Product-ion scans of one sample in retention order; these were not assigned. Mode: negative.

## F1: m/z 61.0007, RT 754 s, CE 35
mz[60.9918]=1.000.

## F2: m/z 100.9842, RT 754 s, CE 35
mz[56.9946]=0.286|mz[58.0286]=0.331|mz[60.9918]=0.130|mz[62.9512]=0.079|mz[74.9925]=1.000|mz[91.0830]=0.091.

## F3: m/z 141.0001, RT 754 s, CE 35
mz[63.9612]=0.071|mz[74.9925]=1.000|mz[75.9933]=0.031|mz[141.0005]=0.052.

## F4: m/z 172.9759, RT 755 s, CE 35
mz[65.0133]=0.036|mz[74.9925]=0.479|mz[90.9701]=0.141|mz[119.0239]=0.030|mz[132.0555]=0.069|mz[132.9832]=1.000|mz[133.9839]=0.045|mz[154.9464]=0.279|mz[154.9588]=0.039|mz[172.9760]=0.854.

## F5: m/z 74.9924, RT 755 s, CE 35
mz[74.9925]=1.000.

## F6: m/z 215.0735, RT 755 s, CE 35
mz[65.9570]=0.118|mz[66.9648]=0.228|mz[142.9963]=0.037|mz[143.9999]=0.049|mz[144.0076]=0.040|mz[147.0998]=0.098|mz[148.9609]=0.147|mz[149.1155]=0.137|mz[174.9403]=0.040|mz[215.0735]=1.000.

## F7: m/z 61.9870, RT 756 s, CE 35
mz[61.9871]=1.000|mz[61.9951]=0.198.

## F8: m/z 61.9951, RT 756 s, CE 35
mz[61.9871]=1.000|mz[61.9951]=0.204.

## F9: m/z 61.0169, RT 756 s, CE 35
mz[60.9918]=1.000.

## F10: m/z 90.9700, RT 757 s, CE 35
mz[50.0024]=0.023|mz[59.9660]=0.011|mz[64.0178]=0.007|mz[70.0019]=0.008|mz[74.9895]=0.085|mz[80.8781]=0.008|mz[90.9701]=1.000.

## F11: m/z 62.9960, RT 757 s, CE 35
mz[60.9919]=0.006|mz[62.9961]=1.000.

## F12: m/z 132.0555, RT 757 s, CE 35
mz[65.0133]=0.113|mz[67.0289]=0.517|mz[71.0126]=0.173|mz[74.9925]=0.194|mz[81.0446]=0.116|mz[88.0391]=1.000|mz[91.0289]=0.732|mz[105.0445]=0.233|mz[115.0024]=0.258|mz[132.0556]=0.691.

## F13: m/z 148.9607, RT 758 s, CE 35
mz[74.9925]=0.631|mz[75.9932]=0.017|mz[106.0399]=0.022|mz[148.9608]=1.000.

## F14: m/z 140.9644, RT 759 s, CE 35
mz[63.9612]=0.049|mz[74.9925]=1.000|mz[140.9645]=0.027.

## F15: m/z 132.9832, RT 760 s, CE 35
mz[65.0132]=0.011|mz[67.0289]=0.005|mz[74.9925]=0.086|mz[89.0362]=0.005|mz[91.0288]=0.013|mz[93.0000]=0.026|mz[106.0397]=0.008|mz[132.9832]=1.000.

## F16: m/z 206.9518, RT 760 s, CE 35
mz[74.9926]=0.014|mz[132.9832]=0.070|mz[148.9608]=0.006|mz[188.9413]=0.005|mz[206.9518]=1.000.

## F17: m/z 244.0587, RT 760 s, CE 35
mz[60.9919]=0.562|mz[78.9577]=0.961|mz[88.0390]=0.376|mz[96.9682]=1.000|mz[122.9839]=0.200|mz[204.9343]=0.219|mz[208.9474]=0.637|mz[217.9412]=0.199|mz[226.0053]=0.408|mz[230.9310]=0.190.

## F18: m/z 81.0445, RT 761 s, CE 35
mz[62.9628]=0.013|mz[64.0180]=0.058|mz[65.0133]=0.157|mz[78.9578]=0.256|mz[81.0445]=1.000.

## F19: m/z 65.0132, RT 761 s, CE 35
mz[64.0054]=0.033|mz[64.9690]=0.008|mz[65.0132]=1.000.

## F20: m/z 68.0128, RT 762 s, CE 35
mz[50.0024]=0.435|mz[65.9973]=0.031|mz[68.0129]=1.000.

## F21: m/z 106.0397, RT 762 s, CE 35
mz[59.9953]=0.012|mz[64.0180]=0.100|mz[65.0132]=0.163|mz[103.9190]=0.011|mz[106.0398]=1.000.

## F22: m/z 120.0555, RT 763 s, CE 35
mz[61.9871]=0.047|mz[65.0132]=0.021|mz[65.9972]=0.017|mz[69.0238]=0.019|mz[79.0288]=0.023|mz[105.0319]=0.025|mz[120.0555]=1.000.

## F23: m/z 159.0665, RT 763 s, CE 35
mz[65.0132]=0.458|mz[74.9925]=0.635|mz[76.9901]=0.250|mz[78.9176]=1.000|mz[93.0527]=0.176|mz[106.0398]=0.730|mz[118.0398]=0.328|mz[119.0477]=0.175|mz[132.0556]=0.541|mz[159.0666]=0.782.

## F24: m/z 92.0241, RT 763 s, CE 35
mz[50.0024]=0.048|mz[65.0133]=1.000|mz[75.9890]=0.030|mz[92.0241]=0.628.

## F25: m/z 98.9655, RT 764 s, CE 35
mz[60.9918]=1.000|mz[82.9529]=0.947.

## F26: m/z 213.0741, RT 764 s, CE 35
mz[63.9612]=0.096|mz[64.9690]=0.205|mz[92.0493]=0.033|mz[93.0526]=0.034|mz[136.0428]=0.029|mz[141.0005]=0.034|mz[142.0042]=0.045|mz[147.0998]=0.069|mz[149.1155]=0.125|mz[213.0779]=1.000.

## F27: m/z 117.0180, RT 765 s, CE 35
mz[73.0283]=1.000|mz[90.0086]=0.051|mz[99.0076]=0.083|mz[99.9245]=0.139|mz[117.0182]=0.203.

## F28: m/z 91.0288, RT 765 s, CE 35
mz[50.0024]=0.183|mz[51.9896]=0.043|mz[74.9895]=0.712|mz[79.9105]=0.042|mz[91.0289]=1.000.

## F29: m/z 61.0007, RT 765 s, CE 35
mz[60.9918]=1.000.

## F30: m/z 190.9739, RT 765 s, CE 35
mz[74.9925]=0.008|mz[90.9701]=0.016|mz[132.9832]=0.024|mz[150.9585]=0.016|mz[164.9386]=0.048|mz[190.9741]=1.000.

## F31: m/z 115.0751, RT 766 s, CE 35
mz[59.0125]=0.041|mz[61.9358]=0.047|mz[69.1031]=0.042|mz[71.0127]=0.166|mz[71.0490]=0.119|mz[71.0904]=0.044|mz[73.0395]=0.180|mz[74.9925]=0.357|mz[115.0753]=1.000.

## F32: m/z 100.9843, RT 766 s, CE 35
mz[56.9946]=0.286|mz[58.0286]=0.330|mz[60.9918]=0.135|mz[70.0399]=0.097|mz[74.9926]=1.000.

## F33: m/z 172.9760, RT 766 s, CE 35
mz[65.0133]=0.035|mz[74.9926]=0.505|mz[90.9701]=0.130|mz[132.0557]=0.078|mz[132.9832]=1.000|mz[133.9840]=0.042|mz[146.0350]=0.046|mz[154.9464]=0.201|mz[154.9588]=0.038|mz[172.9760]=0.902.

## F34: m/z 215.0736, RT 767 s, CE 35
mz[65.9570]=0.118|mz[66.9648]=0.213|mz[93.0527]=0.040|mz[142.9963]=0.038|mz[143.9998]=0.045|mz[144.0081]=0.050|mz[147.0998]=0.080|mz[148.9609]=0.169|mz[149.1156]=0.124|mz[215.0736]=1.000.

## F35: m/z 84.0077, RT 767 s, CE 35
mz[53.9283]=0.858|mz[53.9517]=1.000|mz[57.0333]=0.978|mz[69.0951]=0.927.

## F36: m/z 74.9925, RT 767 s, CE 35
mz[74.9925]=1.000.

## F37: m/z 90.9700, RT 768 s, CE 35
mz[50.0024]=0.042|mz[63.9464]=0.007|mz[63.9782]=0.011|mz[74.9895]=0.082|mz[90.9701]=1.000.

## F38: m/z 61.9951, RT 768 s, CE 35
mz[61.9871]=1.000|mz[61.9951]=0.217.

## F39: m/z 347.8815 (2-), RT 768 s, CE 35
mz[295.9227]=1.000|mz[299.3964]=0.503|mz[299.8941]=0.709|mz[308.9133]=0.539|mz[309.4120]=0.487|mz[312.8863]=0.976|mz[313.3964]=0.643|mz[321.9027]=0.461|mz[322.4032]=0.479|mz[334.8911]=0.610.

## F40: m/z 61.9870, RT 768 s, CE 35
mz[61.9871]=1.000|mz[61.9951]=0.208.

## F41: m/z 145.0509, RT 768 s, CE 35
mz[62.9234]=0.042|mz[64.0340]=0.061|mz[75.8851]=0.047|mz[100.9250]=0.072|mz[101.0599]=0.080|mz[102.0548]=0.068|mz[118.0399]=1.000|mz[128.0345]=0.061|mz[138.1434]=0.046|mz[145.0509]=0.466.

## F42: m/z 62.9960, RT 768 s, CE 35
mz[60.9919]=0.006|mz[62.9961]=1.000.

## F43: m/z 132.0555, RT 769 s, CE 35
mz[65.0132]=0.070|mz[67.0289]=0.395|mz[71.0126]=0.174|mz[74.9925]=0.158|mz[81.0446]=0.102|mz[88.0391]=1.000|mz[91.0289]=0.555|mz[105.0445]=0.133|mz[115.0025]=0.242|mz[132.0556]=0.499.

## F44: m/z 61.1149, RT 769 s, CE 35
mz[60.9918]=1.000.

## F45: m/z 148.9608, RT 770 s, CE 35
mz[74.9925]=0.585|mz[75.9932]=0.017|mz[90.9700]=0.012|mz[106.0398]=0.015|mz[148.9608]=1.000.

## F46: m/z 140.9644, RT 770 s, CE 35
mz[63.9611]=0.051|mz[74.9925]=1.000|mz[140.9645]=0.027.

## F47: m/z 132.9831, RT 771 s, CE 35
mz[65.0133]=0.010|mz[74.9925]=0.088|mz[89.0361]=0.011|mz[91.0288]=0.009|mz[93.0001]=0.027|mz[106.0397]=0.007|mz[132.9832]=1.000.

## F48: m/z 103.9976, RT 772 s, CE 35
mz[50.2471]=0.342|mz[53.1952]=0.372|mz[60.0078]=1.000|mz[61.7352]=0.368|mz[70.7302]=0.362|mz[72.1801]=0.342|mz[76.1029]=0.380|mz[82.2302]=0.374|mz[82.6191]=0.353|mz[95.7312]=0.376.

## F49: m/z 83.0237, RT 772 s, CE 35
mz[65.0133]=0.011|mz[66.9580]=0.018|mz[72.8828]=0.006|mz[83.0238]=1.000.

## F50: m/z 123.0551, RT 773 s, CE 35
mz[58.0286]=0.163|mz[81.0445]=0.948|mz[82.0286]=0.326|mz[123.0553]=1.000.

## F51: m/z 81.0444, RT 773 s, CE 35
mz[64.0181]=0.041|mz[65.0133]=0.171|mz[78.9578]=0.250|mz[81.0446]=1.000.

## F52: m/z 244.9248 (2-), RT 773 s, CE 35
mz[74.9925]=1.000|mz[218.9451]=0.417|mz[227.0048]=0.320|mz[227.9511]=0.560|mz[232.4363]=0.317|mz[240.9409]=0.651|mz[241.4414]=0.439|mz[253.9306]=0.403|mz[254.4306]=0.416|mz[275.9259]=0.318.

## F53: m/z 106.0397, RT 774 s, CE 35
mz[59.9952]=0.014|mz[64.0180]=0.108|mz[65.0132]=0.143|mz[79.0289]=0.010|mz[106.0398]=1.000.

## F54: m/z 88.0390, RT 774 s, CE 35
mz[54.0268]=0.074|mz[69.9648]=0.063|mz[76.0892]=0.066|mz[79.0522]=0.076|mz[84.9880]=0.069|mz[88.0392]=1.000.

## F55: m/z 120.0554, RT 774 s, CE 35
mz[61.9871]=0.053|mz[63.9083]=0.017|mz[65.0134]=0.039|mz[65.9971]=0.024|mz[69.0132]=0.017|mz[69.0951]=0.019|mz[79.0289]=0.032|mz[94.9918]=0.019|mz[98.9130]=0.020|mz[120.0555]=1.000.

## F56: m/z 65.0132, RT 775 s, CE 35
mz[64.0055]=0.022|mz[64.9690]=0.012|mz[65.0133]=1.000.

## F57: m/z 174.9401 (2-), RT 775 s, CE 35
mz[74.9926]=0.325|mz[76.9901]=0.081|mz[134.0350]=0.083|mz[134.9808]=0.319|mz[148.0506]=0.068|mz[148.9609]=1.000|mz[174.9404]=0.120|mz[192.9509]=0.085|mz[192.9716]=0.085|mz[216.7573]=0.070.

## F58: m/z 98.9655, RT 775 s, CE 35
mz[60.9918]=0.816|mz[82.9529]=1.000.

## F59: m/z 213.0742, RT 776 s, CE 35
mz[63.9612]=0.102|mz[64.9690]=0.206|mz[92.0493]=0.027|mz[93.0526]=0.035|mz[136.0427]=0.025|mz[141.0005]=0.041|mz[142.0040]=0.052|mz[147.0998]=0.081|mz[149.1154]=0.117|mz[213.0779]=1.000.

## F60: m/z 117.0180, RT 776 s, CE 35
mz[73.0282]=1.000|mz[90.0085]=0.061|mz[99.0075]=0.094|mz[99.9245]=0.135|mz[117.0182]=0.201.

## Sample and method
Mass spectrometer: Q Exactive
Time: 12 hours
Setting: Puget Sound seawater, 8 m depth, summer
Material: marine particulate matter on filter
Latitude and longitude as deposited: 48.15 N, 123.01 W
Treatment: 13C7,15N-labelled homarine
Dose: 90 nM
Method: HILIC negative mode DDA
Study: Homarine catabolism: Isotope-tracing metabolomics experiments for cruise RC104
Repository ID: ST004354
